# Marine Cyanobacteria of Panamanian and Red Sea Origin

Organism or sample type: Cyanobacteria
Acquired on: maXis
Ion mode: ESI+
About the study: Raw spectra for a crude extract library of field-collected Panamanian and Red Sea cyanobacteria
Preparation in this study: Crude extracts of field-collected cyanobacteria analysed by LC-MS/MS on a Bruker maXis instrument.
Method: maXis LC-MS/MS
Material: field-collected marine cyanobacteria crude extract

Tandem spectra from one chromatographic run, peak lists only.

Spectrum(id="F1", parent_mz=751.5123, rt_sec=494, mzs=np.array([134.088,159.056,209.121,294.104,358.701,413.725,500.129,553.854,562.337,568.852,570.347,570.842,575.808,608.821,635.839,747.564,748.563,751.519]), intensities=np.array([1,1,1,1,1,1,1,1,2,2,1,1,1,1,1,2,2,100]))

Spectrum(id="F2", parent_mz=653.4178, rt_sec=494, mzs=np.array([142.123,149.125,168.095,192.153,209.119,315.158,365.274,379.225,459.292,535.329,536.328,554.359,576.155,589.369,621.401,622.402,651.409,653.424]), intensities=np.array([3,3,6,3,3,4,4,4,3,4,4,3,3,4,14,8,4,100]))

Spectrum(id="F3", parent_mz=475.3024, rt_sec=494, mzs=np.array([133.086,166.105,177.118,188.103,200.088,221.154,232.128,243.156,254.139,284.159,288.169,373.215,373.712,374.216,472.316,472.799,473.318,475.305]), intensities=np.array([7,5,7,5,4,5,11,5,8,5,5,50,16,4,9,11,8,100]))

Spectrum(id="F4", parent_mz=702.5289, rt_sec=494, mzs=np.array([133.086,138.053,177.114,195.147,206.105,209.124,253.186,279.200,305.219,330.172,355.246,503.308,504.305,505.293,529.344,655.823,685.511,702.538]), intensities=np.array([11,5,11,5,5,5,5,7,6,5,5,24,12,7,6,5,6,100]))

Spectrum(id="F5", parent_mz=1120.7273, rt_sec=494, mzs=np.array([156.100,225.159,305.189,409.281,562.352,569.346,571.350,579.398,584.866,585.381,592.400,610.462,712.461,1093.710,1099.737,1100.759,1118.720,1120.739]), intensities=np.array([3,2,2,2,4,2,4,2,5,2,3,2,2,3,4,2,3,100]))

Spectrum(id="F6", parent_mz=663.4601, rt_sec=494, mzs=np.array([64.902,287.154,360.666,366.296,406.752,429.735,439.678,459.282,460.278,497.284,517.332,602.331,659.511,663.465]), intensities=np.array([2,2,2,1,2,2,2,1,2,1,2,2,1,100]))

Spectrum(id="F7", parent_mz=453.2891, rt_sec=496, mzs=np.array([133.087,144.073,166.087,177.111,188.104,199.128,210.115,276.149,329.180,351.199,351.699,359.201,362.219,393.319,437.236,450.791,451.288,453.289]), intensities=np.array([7,6,9,8,7,5,8,5,6,45,20,5,8,6,6,8,6,100]))

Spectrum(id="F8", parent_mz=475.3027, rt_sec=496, mzs=np.array([166.094,217.138,261.229,265.163,315.199,337.170,356.203,359.179,373.216,373.716,374.209,450.773,461.327,472.299,472.805,473.294,473.338,475.304]), intensities=np.array([8,8,8,8,8,12,8,9,46,21,11,8,9,12,19,14,16,100]))

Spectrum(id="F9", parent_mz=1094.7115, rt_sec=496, mzs=np.array([128.106,156.102,168.099,182.118,197.165,281.186,296.199,312.228,338.245,409.283,410.299,577.390,578.395,690.483,803.557,872.578,1092.695,1094.719]), intensities=np.array([18,17,7,8,8,16,13,12,8,18,8,14,15,14,14,9,14,100]))

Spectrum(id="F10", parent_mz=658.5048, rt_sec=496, mzs=np.array([133.082,140.006,147.123,327.187,345.240,363.247,455.303,459.280,460.282,461.284,461.319,465.306,499.370,562.349,642.490,654.425,656.332,658.508]), intensities=np.array([15,9,9,6,10,7,8,29,8,7,8,7,7,7,6,8,7,100]))

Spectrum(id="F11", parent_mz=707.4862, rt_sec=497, mzs=np.array([133.083,137.096,155.106,183.108,293.180,350.149,413.275,497.338,504.324,561.842,562.338,647.405,648.413,679.443,680.446,703.535,704.537,707.490]), intensities=np.array([1,1,2,1,1,1,1,2,1,1,1,2,1,5,2,1,1,100]))

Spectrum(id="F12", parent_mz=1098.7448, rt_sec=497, mzs=np.array([156.101,182.116,197.164,281.186,296.200,312.226,409.279,451.325,577.397,676.464,690.478,691.481,1084.736,1085.740,1094.718,1095.719,1096.729,1098.753]), intensities=np.array([31,11,12,25,12,17,39,21,20,13,19,16,37,28,48,60,35,100]))

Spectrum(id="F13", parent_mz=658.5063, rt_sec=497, mzs=np.array([62.058,133.086,156.097,173.156,177.111,208.148,221.150,315.158,335.125,345.228,366.289,415.247,459.277,460.284,479.307,655.326,655.425,658.509]), intensities=np.array([6,10,6,7,11,7,9,12,6,7,7,11,54,11,6,6,12,100]))

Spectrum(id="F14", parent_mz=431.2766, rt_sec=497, mzs=np.array([133.086,166.088,177.114,188.101,189.039,210.111,221.137,232.129,254.139,329.186,329.688,330.194,340.206,428.270,428.773,429.275,429.322,431.279]), intensities=np.array([16,7,6,6,5,5,7,6,9,23,13,8,9,13,8,11,5,100]))

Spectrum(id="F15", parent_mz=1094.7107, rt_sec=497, mzs=np.array([128.109,142.122,156.101,182.118,225.163,281.182,296.200,312.225,338.245,409.284,561.851,577.393,690.478,691.475,803.572,985.677,1092.713,1094.715]), intensities=np.array([11,8,15,16,14,14,10,9,21,26,7,22,11,8,7,7,8,100]))

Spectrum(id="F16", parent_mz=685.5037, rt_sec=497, mzs=np.array([133.086,163.112,177.109,183.101,209.117,279.201,309.192,355.229,357.256,397.237,497.323,499.325,503.306,504.303,505.343,529.352,621.407,683.457]), intensities=np.array([25,8,19,10,11,9,15,8,7,7,12,12,100,21,11,9,9,16]))

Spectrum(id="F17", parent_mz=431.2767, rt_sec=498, mzs=np.array([133.087,144.074,199.125,210.117,221.145,232.133,315.162,329.186,329.687,330.188,340.206,349.714,384.167,428.268,428.770,429.281,429.341,431.279]), intensities=np.array([6,5,6,7,3,4,6,24,9,8,4,3,4,15,7,3,5,100]))

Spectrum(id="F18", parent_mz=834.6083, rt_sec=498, mzs=np.array([133.085,134.091,135.082,177.112,345.184,438.269,441.736,496.288,568.356,568.850,635.376,683.432,684.412,729.506,818.587,830.576,832.479,834.612]), intensities=np.array([23,7,7,9,4,5,5,5,7,5,7,11,6,5,5,5,6,100]))

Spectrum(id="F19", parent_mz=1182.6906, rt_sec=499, mzs=np.array([184.102,216.128,308.195,311.198,600.346,722.430,743.430,1097.649,1098.643,1099.663,1120.733,1121.724,1150.655,1153.676,1180.671,1182.702]), intensities=np.array([4,3,4,4,5,2,5,16,11,3,4,5,5,3,3,100]))

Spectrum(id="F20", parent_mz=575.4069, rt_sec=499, mzs=np.array([276.139,315.166,335.123,355.679,364.737,373.240,412.276,426.212,439.266,478.814,572.329,572.445,572.861,575.410]), intensities=np.array([3,2,2,3,3,2,2,3,3,3,4,2,2,100]))

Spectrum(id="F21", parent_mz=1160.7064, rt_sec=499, mzs=np.array([184.097,211.147,216.122,308.196,309.201,311.195,312.200,343.221,408.247,409.249,440.276,441.278,703.433,818.499,819.509,945.596,946.598,1160.707]), intensities=np.array([20,10,14,100,19,50,10,10,35,9,84,26,12,14,10,18,15,9]))

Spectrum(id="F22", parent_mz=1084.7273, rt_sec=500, mzs=np.array([156.102,227.174,281.189,283.202,296.198,312.229,338.245,409.282,450.300,451.327,563.379,564.385,676.465,677.459,789.544,1072.735,1082.722,1084.729]), intensities=np.array([13,16,14,17,22,13,11,19,11,17,20,15,23,10,14,14,52,100]))

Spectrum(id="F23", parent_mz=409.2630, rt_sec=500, mzs=np.array([133.085,155.095,177.116,224.065,227.064,232.123,251.081,265.167,271.152,307.176,307.676,318.192,373.248,393.206,406.256,406.758,407.248,409.266]), intensities=np.array([6,5,5,4,4,4,5,4,7,10,8,8,4,4,7,11,5,100]))

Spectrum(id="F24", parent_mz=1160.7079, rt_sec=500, mzs=np.array([184.097,216.125,308.197,309.200,311.196,312.200,343.227,344.221,390.238,408.248,409.255,440.276,441.275,703.438,818.500,819.508,945.598,946.603]), intensities=np.array([37,13,100,21,33,14,8,8,7,37,7,96,39,9,10,6,15,8]))

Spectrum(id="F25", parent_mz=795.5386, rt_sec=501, mzs=np.array([124.073,131.086,133.084,266.177,302.703,313.276,446.317,481.336,511.247,555.849,592.371,606.868,679.429,791.587,792.596,793.589,795.545]), intensities=np.array([1,1,1,1,1,1,1,1,1,1,1,1,1,2,2,1,100]))

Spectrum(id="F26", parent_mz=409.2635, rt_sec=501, mzs=np.array([133.088,144.076,174.068,207.064,221.139,232.132,246.078,254.148,277.105,307.172,308.180,315.170,318.204,388.267,406.258,406.759,407.258,409.268]), intensities=np.array([5,4,4,4,3,4,3,3,4,3,5,5,3,3,9,6,5,100]))

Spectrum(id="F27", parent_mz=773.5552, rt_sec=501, mzs=np.array([115.077,133.085,175.095,221.141,301.230,309.190,329.211,353.226,547.321,569.359,591.354,592.363,593.373,711.469,738.484,769.507,770.503,771.513]), intensities=np.array([8,17,11,11,10,10,9,11,10,10,100,36,9,12,10,14,20,15]))

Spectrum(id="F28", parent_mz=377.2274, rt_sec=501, mzs=np.array([188.105,191.112,201.040,219.097,285.161,288.057,357.346,374.254,375.248,375.319,377.230]), intensities=np.array([4,5,3,5,5,5,3,4,12,5,100]))

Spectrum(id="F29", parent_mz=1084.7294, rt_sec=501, mzs=np.array([142.086,156.101,168.104,225.154,281.183,296.198,409.280,410.282,450.299,452.327,563.383,564.413,676.459,789.556,1072.730,1073.726,1082.718,1084.736]), intensities=np.array([10,24,12,10,28,18,12,13,11,10,22,12,31,13,10,10,32,100]))

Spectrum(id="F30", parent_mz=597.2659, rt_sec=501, mzs=np.array([133.083,177.111,265.160,415.253,416.255,460.738,465.238,477.263,493.273,503.244,504.244,519.228,521.258,537.239,553.281,579.249,595.384,597.270]), intensities=np.array([32,17,11,97,35,10,11,15,10,46,26,11,15,12,16,11,13,100]))

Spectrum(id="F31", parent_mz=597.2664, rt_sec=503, mzs=np.array([133.083,146.114,177.113,221.133,299.200,328.190,371.222,415.254,416.257,452.213,465.220,503.247,504.248,521.257,553.282,566.270,595.388,597.266]), intensities=np.array([20,8,18,7,13,7,8,69,20,8,10,35,14,9,12,8,8,100]))

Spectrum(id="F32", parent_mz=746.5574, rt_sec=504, mzs=np.array([131.069,133.086,137.098,155.106,177.111,178.118,195.137,321.177,388.187,518.340,547.330,548.332,548.379,549.343,551.277,568.854,569.353,746.560]), intensities=np.array([5,19,4,5,14,4,4,3,3,3,13,5,4,4,4,6,4,100]))

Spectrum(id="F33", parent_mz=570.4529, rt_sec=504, mzs=np.array([97.066,133.084,177.111,186.089,277.218,314.680,315.163,316.161,327.203,333.171,339.205,353.218,371.227,372.232,551.258,553.433,568.851,570.456]), intensities=np.array([8,19,20,8,10,10,18,14,11,10,10,10,90,16,9,18,100,82]))

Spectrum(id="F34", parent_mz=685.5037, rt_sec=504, mzs=np.array([105.070,111.080,133.085,137.097,155.104,177.111,183.100,195.135,209.117,221.138,315.163,351.213,459.277,465.297,497.326,503.304,504.308,505.316]), intensities=np.array([6,10,12,12,22,16,12,7,7,7,8,7,7,9,13,100,27,8]))

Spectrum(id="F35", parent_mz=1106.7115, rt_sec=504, mzs=np.array([281.180,412.273,555.853,556.344,560.867,563.834,564.379,568.859,579.411,691.481,711.453,727.442,832.464,1063.782,1101.764,1102.755,1104.759,1106.717]), intensities=np.array([4,2,3,2,4,2,3,3,3,2,2,5,3,3,6,3,5,100]))

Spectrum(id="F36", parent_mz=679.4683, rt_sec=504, mzs=np.array([152.108,192.114,259.240,277.088,307.129,315.156,321.184,359.714,364.855,377.223,399.192,503.299,649.465,650.448,676.432,677.380,677.439,679.474]), intensities=np.array([2,6,3,2,2,4,4,3,3,3,2,4,11,5,4,7,4,100]))

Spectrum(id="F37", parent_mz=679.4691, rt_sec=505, mzs=np.array([180.208,202.140,227.103,315.164,318.722,321.241,323.240,332.238,333.172,346.267,362.238,372.193,448.685,493.209,503.290,635.386,649.460,679.472]), intensities=np.array([4,5,5,4,5,4,5,5,4,4,4,5,5,4,7,5,4,100]))

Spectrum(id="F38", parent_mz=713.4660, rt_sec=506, mzs=np.array([593.361,647.413,679.439,680.445,709.494,710.496,711.464,713.471]), intensities=np.array([13,7,25,9,14,5,100,14]))

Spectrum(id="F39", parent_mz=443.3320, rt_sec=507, mzs=np.array([179.107,188.100,239.179,261.126,305.145,313.278,315.149,349.157,407.197,441.326,443.334]), intensities=np.array([3,5,3,5,3,4,3,3,4,3,100]))

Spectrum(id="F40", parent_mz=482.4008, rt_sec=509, mzs=np.array([133.085,135.094,147.111,165.131,191.107,193.152,203.117,221.139,283.175,284.183,369.126,388.321,420.352,421.343,466.382,468.252,480.371,482.404]), intensities=np.array([15,7,7,14,8,7,7,6,100,11,7,13,13,15,10,7,8,26]))

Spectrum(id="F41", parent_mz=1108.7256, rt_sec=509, mzs=np.array([281.184,312.225,501.789,549.488,555.846,556.354,560.851,561.850,563.373,568.850,569.871,581.241,690.479,1087.772,1088.758,1098.747,1106.723,1108.734]), intensities=np.array([3,5,3,5,5,8,3,3,5,10,3,5,4,3,3,8,50,100]))

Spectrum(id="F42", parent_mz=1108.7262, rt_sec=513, mzs=np.array([156.103,281.187,283.201,409.283,556.343,562.373,563.354,563.864,568.853,569.355,569.850,583.350,1087.753,1088.754,1098.747,1099.759,1106.717,1108.735]), intensities=np.array([1,2,2,2,2,1,2,1,3,3,2,1,2,1,5,1,12,100]))

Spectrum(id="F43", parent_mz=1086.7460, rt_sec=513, mzs=np.array([156.103,225.158,267.208,281.185,285.218,296.193,312.228,339.247,409.279,410.284,565.398,566.399,678.474,679.477,1082.718,1083.722,1084.735,1086.754]), intensities=np.array([39,13,17,28,16,18,16,13,35,16,40,13,34,15,21,18,22,100]))

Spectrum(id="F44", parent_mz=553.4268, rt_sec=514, mzs=np.array([114.090,133.086,142.087,177.113,182.117,183.125,227.175,338.243,371.228,372.231,461.235,493.841,494.342,505.265,523.269,533.258,550.383,551.265]), intensities=np.array([6,10,5,12,6,4,9,6,53,15,4,9,7,5,10,10,7,100]))

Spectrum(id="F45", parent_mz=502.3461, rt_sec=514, mzs=np.array([107.087,125.130,139.115,165.126,236.194,258.178,264.229,442.331,443.331,444.339,460.343,461.336,465.298,486.328,502.351]), intensities=np.array([5,5,6,9,4,4,3,23,11,5,6,8,4,5,100]))

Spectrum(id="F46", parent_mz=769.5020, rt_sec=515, mzs=np.array([155.078,195.135,258.086,313.123,513.347,568.901,619.377,651.405,688.385,705.449,706.455,709.488,737.479,738.485,739.487,741.480,767.554,769.504]), intensities=np.array([2,3,2,2,3,3,3,6,2,7,3,2,37,6,5,2,3,100]))

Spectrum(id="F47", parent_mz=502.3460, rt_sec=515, mzs=np.array([130.079,133.082,165.130,166.173,177.110,201.141,319.137,395.232,442.329,443.334,444.338,460.338,500.407,502.351]), intensities=np.array([7,7,4,6,6,5,8,9,18,15,6,5,5,100]))

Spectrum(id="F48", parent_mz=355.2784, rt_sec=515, mzs=np.array([119.086,182.114,200.125,353.245,355.280]), intensities=np.array([6,6,10,8,100]))

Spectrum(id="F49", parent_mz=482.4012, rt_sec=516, mzs=np.array([133.087,165.127,177.112,195.120,228.039,283.175,284.178,388.320,389.324,390.322,420.347,421.345,480.396,482.404]), intensities=np.array([14,30,11,11,4,100,20,21,8,5,14,9,4,11]))

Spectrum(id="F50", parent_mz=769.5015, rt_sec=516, mzs=np.array([137.098,169.122,349.201,411.252,412.267,557.374,585.407,651.409,652.406,653.410,705.453,706.450,737.481,738.483,739.485,740.495,766.542,769.508]), intensities=np.array([3,3,2,2,2,2,2,7,6,2,4,6,27,13,3,2,3,100]))

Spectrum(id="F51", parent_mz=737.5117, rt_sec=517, mzs=np.array([135.082,212.141,274.188,339.190,355.287,379.763,397.131,417.264,418.283,517.403,532.354,553.339,562.868,571.834,707.502,734.421,735.450,737.519]), intensities=np.array([3,2,2,2,2,3,3,3,2,2,3,3,4,2,2,2,2,100]))

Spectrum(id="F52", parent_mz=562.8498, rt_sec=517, mzs=np.array([168.101,215.994,225.149,239.210,322.715,337.198,346.216,371.241,385.229,393.223,394.729,412.282,479.312,484.295,499.515,506.301,560.876,562.854]), intensities=np.array([12,6,6,6,6,11,6,9,12,6,7,7,6,10,6,9,12,100]))

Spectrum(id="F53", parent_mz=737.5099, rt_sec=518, mzs=np.array([100.110,151.079,175.087,211.114,238.146,319.206,366.196,444.743,563.358,589.354,592.358,643.417,670.527,707.505,721.449,735.421,735.471,737.518]), intensities=np.array([14,8,8,8,14,11,19,9,16,9,9,12,8,17,9,8,11,100]))

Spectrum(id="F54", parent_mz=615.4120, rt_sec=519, mzs=np.array([151.109,217.159,297.223,319.202,320.207,321.215,337.213,338.214,414.285,562.843,591.837,600.463,613.273]), intensities=np.array([5,7,5,100,37,6,19,7,4,5,5,5,7]))

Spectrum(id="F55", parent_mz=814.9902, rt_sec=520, mzs=np.array([260.154,438.266,438.752,454.270,495.793,496.296,496.795,511.806,562.853,610.874,626.887,746.956,747.450,762.969,763.465,763.966,798.483,814.996]), intensities=np.array([16,22,18,44,47,29,25,15,28,21,14,14,14,21,22,15,16,100]))

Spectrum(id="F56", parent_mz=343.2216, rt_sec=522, mzs=np.array([105.072,123.074,131.086,133.100,145.103,159.123,175.124,175.960,177.092,189.157,201.126,203.141,217.121,281.190,299.200,327.221,341.238,343.224]), intensities=np.array([7,6,8,10,6,6,9,8,6,8,7,6,6,12,7,12,8,100]))

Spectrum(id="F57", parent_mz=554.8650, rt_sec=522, mzs=np.array([154.106,156.103,168.100,183.145,211.145,227.172,298.242,379.178,449.197,454.731,468.267,491.324,524.840,525.287,551.264,552.264,553.311,554.871]), intensities=np.array([9,14,12,7,6,7,7,8,6,9,7,6,8,7,26,43,16,100]))

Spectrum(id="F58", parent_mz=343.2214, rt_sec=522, mzs=np.array([131.079,142.077,159.115,161.099,181.157,225.126,259.167,281.185,310.270,328.232,340.672,341.206,343.223]), intensities=np.array([6,6,6,4,5,7,5,4,4,4,6,7,100]))

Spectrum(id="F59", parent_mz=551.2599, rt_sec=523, mzs=np.array([204.096,210.118,450.243,461.237,462.230,463.214,465.220,493.257,498.326,520.371,523.265,533.245,534.259,544.365,548.356,548.860,549.346,551.265]), intensities=np.array([11,10,8,11,11,8,8,8,8,8,9,8,8,7,15,15,20,100]))

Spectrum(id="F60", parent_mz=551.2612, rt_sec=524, mzs=np.array([105.068,451.241,461.235,462.233,463.214,464.237,477.237,478.241,493.260,498.339,523.275,524.268,533.271,548.351,548.862,549.237,549.351,551.264]), intensities=np.array([7,6,12,7,16,5,5,6,6,10,11,5,12,27,8,8,6,100]))
